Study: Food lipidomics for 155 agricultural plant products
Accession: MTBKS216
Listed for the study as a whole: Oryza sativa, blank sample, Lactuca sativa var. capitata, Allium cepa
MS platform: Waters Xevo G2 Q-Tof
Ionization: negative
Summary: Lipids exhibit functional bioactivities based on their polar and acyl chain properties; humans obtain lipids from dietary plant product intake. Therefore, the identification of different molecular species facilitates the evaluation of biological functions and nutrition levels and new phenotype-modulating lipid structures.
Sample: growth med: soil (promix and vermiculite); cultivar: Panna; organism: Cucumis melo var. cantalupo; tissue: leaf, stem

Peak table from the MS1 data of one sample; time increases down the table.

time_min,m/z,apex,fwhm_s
10.88,107.0251,2.1e2,5
10.89,670.4615,4.6e2,3
10.89,951.4991,2.8e2,3
10.89,671.4601,6.3e2,2
10.89,937.5250,6.9e2,1
10.89,121.0429,2.5e2,2
10.90,144.8816,4.1e2,4
10.91,320.7154,3.3e2,2
10.91,134.0357,3.2e2,6
10.91,695.4595,4.5e2,6
10.91,159.9778,2.1e2,5
10.92,670.4478,3.3e2,2
10.92,320.7239,2.6e2,2
10.92,182.8384,2.2e2,2
10.93,693.4507,5.4e2,6
10.93,756.4459,3.1e2,5
10.94,299.1985,5.6e2,5
10.94,430.6327,1.9e2,3
10.94,195.8093,3.8e2,3
10.94,322.7173,4.6e2,3
10.95,106.0388,3.2e2,2
10.95,732.4357,3.0e2,2
10.96,320.7156,4.3e2,2
10.96,221.8388,2.1e2,2
10.97,144.8824,4.0e2,2
10.97,255.8205,3.0e2,2
10.97,123.0568,2.8e2,3
10.97,182.8383,1.9e2,2
10.97,202.9347,6.8e2,2
10.97,148.0524,2.3e2,1
10.97,937.5405,3.4e2,1
10.97,127.0522,1.9e2,1
10.98,692.4360,2.2e2,3
10.98,144.8793,2.8e2,2
10.99,938.5347,3.7e2,3
10.99,670.4646,3.8e2,2
10.99,695.4820,3.2e2,1
10.99,377.2667,2.1e2,3
10.99,697.4883,1.9e2,3
11.00,134.0329,3.5e2,3
11.00,853.4214,2.2e2,2
11.00,144.8819,4.3e2,3
11.01,123.0537,2.0e2,1
11.02,691.4303,5.9e2,2
11.02,142.8818,3.5e2,8
11.02,219.8467,3.3e2,4
11.02,320.7171,2.7e2,2
11.03,159.9804,2.4e2,1
11.03,107.0228,2.2e2,3
11.04,695.4684,4.8e2,6
11.04,938.5506,4.4e2,2
11.04,199.8011,2.2e2,2
11.04,951.5304,2.6e2,2
11.06,691.4432,4.9e2,4
11.06,692.4370,2.8e2,2
11.06,123.0570,2.4e2,1
11.06,197.8035,6.8e2,2
11.06,695.4538,4.0e2,2
11.06,243.9539,2.9e2,2
11.07,694.4672,3.1e2,1
11.07,754.4383,2.5e2,4
11.07,116.9280,1.9e2,2
11.07,320.7173,2.9e2,2
11.08,146.9683,3.7e2,5
11.08,670.4617,3.4e2,2
11.09,142.8832,3.6e2,5
11.09,123.0596,2.7e2,2
11.09,134.0370,2.3e2,3
11.11,938.5325,5.3e2,3
11.11,219.8454,3.3e2,3
11.12,299.2013,6.0e2,6
11.12,160.8941,4.3e2,3
11.12,322.7180,3.7e2,5
11.13,670.4535,5.4e2,4
11.13,732.4491,2.4e2,4
11.13,199.8050,3.3e2,4
11.13,136.0511,2.1e2,2
11.14,953.5393,2.7e2,3
11.15,180.8421,7.2e2,3
11.15,144.8821,4.1e2,3
11.15,691.4331,3.8e2,4
11.15,300.2113,2.5e2,2
11.16,322.7135,4.0e2,4
11.16,255.8225,2.1e2,2
11.16,756.4475,3.3e2,2
11.16,697.4709,2.0e2,2
11.17,221.8454,3.7e2,3
11.17,757.4648,2.2e2,2
11.17,159.9744,2.0e2,5
11.18,134.0393,2.6e2,2
11.18,130.0426,2.6e2,1
11.18,148.0520,2.5e2,3
11.18,201.9581,2.1e2,3
11.19,755.4458,2.1e2,2
11.19,320.7203,4.9e2,3
11.20,219.8447,2.6e2,2
11.20,125.0378,1.9e2,3
11.20,671.4657,6.9e2,15
11.20,756.4548,2.0e2,7
11.21,695.4660,3.9e2,4
11.21,219.8496,2.7e2,2
11.21,121.0427,2.4e2,2
11.21,243.8973,3.1e2,3
11.21,697.4882,3.2e2,3
11.21,123.0577,3.0e2,1
11.21,124.0551,2.4e2,4
11.22,937.5525,2.0e2,2
11.23,120.0592,2.2e2,1
11.24,136.0506,2.3e2,4
11.24,195.8094,5.0e2,6
11.25,199.8073,2.2e2,3
11.25,754.4366,5.0e2,1
11.25,692.4389,4.0e2,3
11.25,121.0396,2.4e2,2
11.26,695.4713,3.2e2,2
11.26,320.7164,5.0e2,10
11.26,142.8843,4.6e2,1
11.27,299.2006,5.2e2,6
11.27,322.7121,4.5e2,2
11.27,124.0474,3.0e2,3
11.28,732.4404,3.0e2,3
11.28,134.0354,2.3e2,5
11.29,182.8375,2.1e2,2
11.29,137.0354,2.0e2,2
11.29,144.8839,2.5e2,2
11.30,937.5413,3.0e2,3
11.30,195.8171,2.2e2,2
11.31,695.4617,5.2e2,4
11.31,219.8462,3.9e2,4
11.31,671.4649,6.2e2,2
11.31,670.4615,3.5e2,2
11.32,148.0540,2.4e2,2
11.32,124.0527,2.7e2,2
11.33,754.4307,3.8e2,5
11.33,144.8793,3.8e2,3
11.33,221.8444,2.4e2,2
11.33,195.8130,5.4e2,4
11.34,732.4576,3.8e2,2
11.34,106.0405,2.9e2,4
11.34,695.4686,3.0e2,4
11.34,123.0546,2.3e2,2
11.35,938.5424,4.2e2,2
11.35,969.5030,2.0e2,3
11.35,187.9459,2.0e2,4
11.36,142.8795,4.2e2,1
11.36,937.5452,4.1e2,1
11.38,693.4556,6.7e2,9
11.38,134.0353,3.0e2,3
11.38,732.4444,1.9e2,2
11.38,300.2109,2.3e2,2
11.39,148.0556,2.1e2,4
11.39,322.7144,5.9e2,4
11.39,199.8057,3.7e2,5
11.39,697.4821,3.1e2,2
11.39,148.0502,2.6e2,2
11.39,144.8764,2.5e2,3
11.39,485.2806,2.2e2,2
11.40,197.8080,6.6e2,2
11.40,146.8797,2.2e2,2
11.40,221.8418,2.0e2,2
11.40,187.9419,2.1e2,2
11.41,255.8256,2.6e2,2
11.41,157.9295,2.2e2,3
11.41,320.7108,2.9e2,3
11.42,123.0565,2.9e2,1
11.42,136.0518,2.6e2,2
11.42,694.4493,2.4e2,2
11.42,127.0523,2.4e2,3
11.43,952.5261,3.2e2,2
11.43,219.8432,2.7e2,3
11.43,937.5331,2.4e2,2
11.44,670.4556,4.6e2,5
11.44,694.4607,2.5e2,2
11.44,142.8839,2.2e2,1
11.44,124.0510,2.2e2,3
11.44,133.0397,2.1e2,1
11.44,139.0082,2.0e2,2
11.45,695.4748,4.4e2,6
11.45,754.4362,2.2e2,2
11.47,159.9740,2.6e2,2
11.47,938.5366,2.3e2,2
11.48,219.8487,3.2e2,5
11.48,697.4793,2.6e2,4
11.48,144.8823,3.5e2,3
11.49,195.8108,5.6e2,8
11.49,101.9334,2.2e2,3
11.49,937.5422,3.0e2,3
11.49,106.0414,2.6e2,2
11.49,123.0560,2.4e2,2
11.49,129.9401,2.2e2,1
11.50,732.4410,2.5e2,2
11.50,756.4444,2.3e2,2
11.50,121.0360,2.2e2,3
11.50,671.4687,7.3e2,8
11.50,693.4394,5.3e2,1
11.50,754.4320,2.8e2,5
11.50,672.4821,2.5e2,3
11.52,691.4246,4.1e2,2
11.52,694.4494,3.2e2,3
11.52,124.0562,1.9e2,3
11.53,691.4368,3.1e2,2
11.53,670.4556,2.5e2,2
11.53,137.0368,2.2e2,3
11.54,322.7146,6.7e2,2
11.54,134.0353,2.1e2,4
11.54,299.2032,5.7e2,2
11.55,142.8825,4.3e2,1
11.55,695.4831,2.3e2,2
11.56,182.8645,2.0e2,2
11.56,120.0567,1.9e2,1
11.56,939.5444,4.8e2,2
11.56,937.5266,2.8e2,5
11.57,324.7143,3.1e2,2
11.58,938.5325,3.0e2,3
11.58,101.9344,1.9e2,4
11.58,299.2031,6.5e2,7
11.58,142.8865,3.3e2,3
11.58,243.9033,2.0e2,4
11.59,195.8100,4.6e2,3
11.59,148.0512,3.8e2,2
11.59,107.0273,2.5e2,2
11.60,692.4480,2.5e2,3
11.60,952.5208,2.1e2,1
11.61,695.4672,4.9e2,6
11.61,937.5386,3.0e2,3
11.61,255.8206,2.4e2,3
11.61,159.9761,4.2e2,1
11.62,672.4617,4.1e2,3
11.62,139.0095,2.1e2,2
11.63,322.7130,3.7e2,2
11.63,134.0371,2.4e2,3
11.63,106.0430,2.2e2,2
11.63,146.9683,3.4e2,1
11.63,732.4328,2.8e2,2
11.64,692.4217,4.0e2,2
11.64,187.9403,3.2e2,3
11.64,201.0765,2.8e2,2
11.64,324.7162,3.1e2,2
11.65,670.4523,4.5e2,7
11.65,121.0414,3.0e2,1
11.65,101.9346,4.6e2,1
11.65,144.8824,4.3e2,4
11.66,123.0565,2.1e2,9
11.66,756.4485,2.3e2,3
11.67,199.8039,3.0e2,3
11.67,110.0348,1.9e2,3
11.67,758.4673,2.0e2,3
11.68,221.8423,2.6e2,5
11.68,137.0091,4.8e2,2
11.68,144.8790,4.3e2,3
11.68,672.4709,3.9e2,2
11.68,146.9644,3.3e2,2
11.68,195.8111,5.9e2,8
11.69,937.5287,5.3e2,1
11.69,951.5142,3.3e2,3
11.69,148.0526,2.1e2,2
11.69,692.4417,2.0e2,1
11.71,146.9675,5.9e2,2
11.71,322.7180,3.0e2,5
11.71,695.4747,4.5e2,4
11.71,219.8475,3.3e2,2
11.71,243.8968,3.0e2,1
11.72,159.9757,2.0e2,4
11.72,756.4324,2.0e2,4
11.73,754.4231,3.0e2,2
11.73,130.0436,2.8e2,2
11.73,197.8101,4.7e2,6
11.73,695.4629,3.8e2,1
11.73,300.2050,2.3e2,2
11.74,691.4354,4.8e2,2
11.74,146.8760,2.0e2,2
11.75,146.9635,6.3e2,6
11.75,754.4348,1.9e2,2
11.75,692.4428,2.4e2,2
11.76,121.0422,2.3e2,2
11.76,671.4633,5.6e2,3
11.76,138.0165,2.9e2,1
11.76,670.4553,5.0e2,5
11.76,144.8814,4.9e2,4
11.76,672.4552,4.2e2,1
11.76,162.8398,2.5e2,2
11.77,322.7130,5.0e2,3
11.77,142.8833,3.7e2,11
11.78,938.5278,2.8e2,1
11.78,697.4744,2.4e2,3
11.78,320.7152,4.4e2,2
11.79,322.7186,4.7e2,2
11.79,221.8438,2.0e2,3
11.80,123.0592,2.8e2,2
11.80,691.4230,4.4e2,1
11.82,199.8056,2.8e2,2
11.82,692.4510,2.6e2,2
11.82,219.8471,3.6e2,1
11.82,127.0512,3.5e2,2
11.83,187.9418,3.1e2,3
11.83,136.0519,3.0e2,3
11.84,670.4526,5.3e2,2
11.84,695.4663,4.2e2,8
11.84,691.4406,5.9e2,3
11.84,694.4559,2.9e2,1
11.85,101.9324,2.6e2,2
11.85,221.8414,2.3e2,3
11.85,937.5389,5.0e2,3
11.85,127.0501,2.7e2,2
11.85,148.0482,2.0e2,2
11.86,243.9526,3.8e2,1
11.86,732.4483,3.1e2,9
11.86,754.4297,2.6e2,2
11.87,671.4707,6.3e2,3
11.89,693.4470,6.3e2,3
11.89,243.9019,2.3e2,3
11.90,691.4479,4.2e2,1
11.90,756.4331,2.3e2,1
11.91,142.8820,4.4e2,9
11.91,144.8797,3.5e2,3
11.91,221.8400,2.9e2,2
11.91,697.4949,2.7e2,2
11.91,672.4742,2.3e2,2
11.92,694.4624,3.0e2,2
11.93,696.4680,2.2e2,5
11.94,299.2030,6.3e2,16
11.94,691.4384,3.4e2,3
11.95,734.4679,2.8e2,4
11.95,951.5261,2.2e2,5
11.95,732.4511,3.5e2,2
11.96,127.0506,3.2e2,2
11.96,142.8783,2.9e2,2
11.96,123.0597,2.4e2,3
11.96,182.8432,2.0e2,2
11.96,695.4763,3.1e2,2
11.96,148.0534,1.9e2,2
11.97,144.8820,5.5e2,2
11.97,318.7232,2.0e2,2
11.97,109.0378,6.0e2,1
11.97,187.9378,3.5e2,1
11.97,670.4621,3.3e2,2
11.98,322.7149,3.9e2,9
11.99,694.4550,4.2e2,4
11.99,758.4750,3.9e2,2
11.99,231.9267,2.6e2,3
11.99,696.4681,1.9e2,2
12.00,197.8079,5.7e2,4
12.00,754.4370,3.6e2,2
12.00,320.7173,3.2e2,4
12.01,146.9665,5.0e2,4
12.01,219.8446,3.9e2,3
12.01,670.4675,3.1e2,3
12.02,139.0086,2.1e2,2
12.02,938.5225,2.7e2,2
12.03,756.4417,2.5e2,1
12.03,195.8113,5.4e2,5
12.03,255.8214,2.1e2,7
12.04,197.8119,3.6e2,3
12.04,146.9665,5.6e2,8
12.04,144.8791,5.4e2,3
12.04,219.8522,5.0e2,1
12.04,672.4736,3.4e2,4
12.04,136.0521,2.3e2,4
12.05,130.0402,2.1e2,2
12.05,127.0532,3.2e2,2
12.05,672.4661,2.2e2,4
12.06,951.5264,2.0e2,3
12.06,695.4596,6.6e2,2
12.06,670.4578,4.9e2,4
12.07,694.4492,3.1e2,3
12.07,697.4839,2.4e2,3
12.08,693.4552,7.0e2,2
12.08,299.2030,5.4e2,4
12.08,144.8832,4.1e2,4
12.08,670.4495,5.1e2,5
12.09,320.7162,2.9e2,5
12.09,107.0244,2.4e2,3
12.09,148.0537,2.3e2,2
12.09,137.0276,2.2e2,2
12.10,754.4321,3.0e2,3
12.11,134.0365,2.5e2,2
12.11,243.8991,2.2e2,3
12.11,169.8748,2.2e2,3
12.11,691.4364,3.7e2,3
12.11,322.7126,3.5e2,2
12.12,199.8065,4.5e2,2
12.12,122.0387,2.0e2,2
12.12,182.8600,2.0e2,1
12.12,344.1784,2.4e2,2
12.13,197.8081,7.5e2,3
12.14,937.5488,2.4e2,3
12.14,755.4318,2.3e2,2
12.14,101.9327,2.1e2,2
12.15,106.0394,2.6e2,5
12.15,144.8801,5.3e2,4
12.15,255.8249,2.6e2,2
12.17,322.7141,3.8e2,1
12.17,672.4693,3.6e2,4
12.17,734.4631,2.5e2,3
12.17,201.9549,2.1e2,2
12.17,937.5336,1.9e2,3
12.17,320.7177,5.2e2,2
12.17,695.4635,5.1e2,4
12.17,754.4271,2.2e2,3
12.18,197.8058,5.4e2,1
